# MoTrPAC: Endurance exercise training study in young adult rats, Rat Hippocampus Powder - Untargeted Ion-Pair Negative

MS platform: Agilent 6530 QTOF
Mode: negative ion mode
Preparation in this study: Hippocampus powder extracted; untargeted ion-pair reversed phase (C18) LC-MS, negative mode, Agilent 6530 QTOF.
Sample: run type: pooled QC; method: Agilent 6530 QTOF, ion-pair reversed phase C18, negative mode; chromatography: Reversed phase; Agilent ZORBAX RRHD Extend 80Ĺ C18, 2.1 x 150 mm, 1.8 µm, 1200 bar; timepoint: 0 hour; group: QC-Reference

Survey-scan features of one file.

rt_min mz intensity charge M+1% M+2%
15.30 528.409 2.5e3 - - -
15.30 800.355 2.1e3 - - -
15.30 1032.587 1.6e3 1 64 -
15.30 1153.167 1.5e3 1 45 -
15.30 609.411 1.4e3 - - -
15.30 1117.566 1.3e3 - - -
15.30 381.247 1.2e3 - - -
15.30 1024.499 9.7e2 - - -
15.30 328.198 8.0e2 - - -
15.32 530.303 2.8e3 - - -
15.32 970.134 2.0e3 - - -
15.32 885.332 1.3e3 1 48 -
15.32 397.155 1.2e3 - - -
15.32 892.487 1.1e3 - - -
15.32 626.279 9.1e2 - - -
15.32 532.300 8.1e2 - - -
15.32 882.358 7.8e2 - - -
15.33 807.510 2.8e3 1 56 -
15.33 394.182 2.6e3 - - -
15.33 351.221 2.4e3 - - -
15.33 806.501 2.1e3 - - -
15.33 820.516 1.9e3 - - -
15.33 888.305 1.7e3 - - -
15.33 473.211 1.7e3 - - -
15.33 455.408 1.5e3 - - -
15.33 622.333 1.2e3 - - -
15.33 478.392 9.9e2 - - -
15.33 619.316 9.4e2 - - -
15.35 809.278 3.3e3 1 38 -
15.35 583.256 2.4e3 1 47 -
15.35 476.186 1.2e3 - - -
15.35 904.565 1.0e3 - - -
15.35 984.214 9.4e2 - - -
15.37 281.248 2.8e3 - - -
15.37 485.282 2.4e3 - - -
15.37 891.282 2.2e3 - - -
15.37 572.319 2.1e3 - - -
15.37 550.334 1.9e3 - - -
15.37 894.256 1.8e3 1 65 -
15.37 484.364 1.7e3 - - -
15.37 979.234 1.5e3 - - -
15.37 1045.663 1.5e3 - - -
15.37 569.344 1.3e3 - - -
15.37 816.542 1.1e3 - - -
15.37 1023.486 1.1e3 - - -
15.37 1100.568 9.7e2 - - -
15.37 405.222 9.2e2 - - -
15.37 1064.212 8.7e2 - - -
15.38 973.627 2.8e3 1 61 -
15.38 399.323 1.1e3 - - -
15.40 560.298 3.2e3 - - -
15.40 648.248 2.1e3 - - -
15.40 988.159 1.4e3 - - -
15.40 818.204 1.2e3 - - -
15.40 1059.608 1.1e3 - - -
15.40 1160.669 1.1e3 - - -
15.40 529.314 1.1e3 - - -
15.40 1143.581 9.0e2 - - -
15.40 552.341 8.5e2 - - -
15.42 141.017 2.0e3 - - -
15.42 1075.695 1.9e3 1 73 -
15.42 528.311 1.7e3 - - -
15.42 999.643 1.7e3 - - -
15.42 750.316 1.6e3 1 47 -
15.42 733.226 1.6e3 - - -
15.42 835.295 1.3e3 - - -
15.42 833.527 1.2e3 - - -
15.42 903.181 1.1e3 - - -
15.42 832.521 1.1e3 - - -
15.42 829.347 8.6e2 - - -
15.43 1104.685 3.3e3 1 64 -
15.43 729.385 3.1e3 1 42 -
15.43 395.248 2.5e3 - - -
15.43 506.326 2.3e3 - - -
15.43 747.343 2.1e3 1 39 -
15.43 1189.661 1.8e3 1 78 -
15.43 830.553 1.8e3 1 34 -
15.43 595.995 1.6e3 - - -
15.43 859.544 1.6e3 - - -
15.43 631.495 1.5e3 - - -
15.43 634.356 1.3e3 - - -
15.43 744.370 1.3e3 - - -
15.43 630.379 1.3e3 - - -
15.43 832.319 1.1e3 - - -
15.43 435.253 1.0e3 - - -
15.43 920.274 8.1e2 - - -
15.43 917.295 7.8e2 - - -
15.45 1178.179 3.2e3 1 34 -
15.45 499.227 2.9e3 - - -
15.45 856.568 2.1e3 1 60 -
15.45 611.428 2.0e3 - - -
15.45 614.402 1.6e3 1 61 -
15.45 587.179 1.4e3 - - -
15.45 633.351 1.3e3 - - -
15.45 586.346 1.1e3 - - -
15.45 666.208 8.9e2 - - -
15.45 941.545 8.6e2 - - -
15.45 1049.502 8.5e2 - - -
15.45 584.515 8.1e2 - - -
15.47 502.201 3.0e3 1 48 -
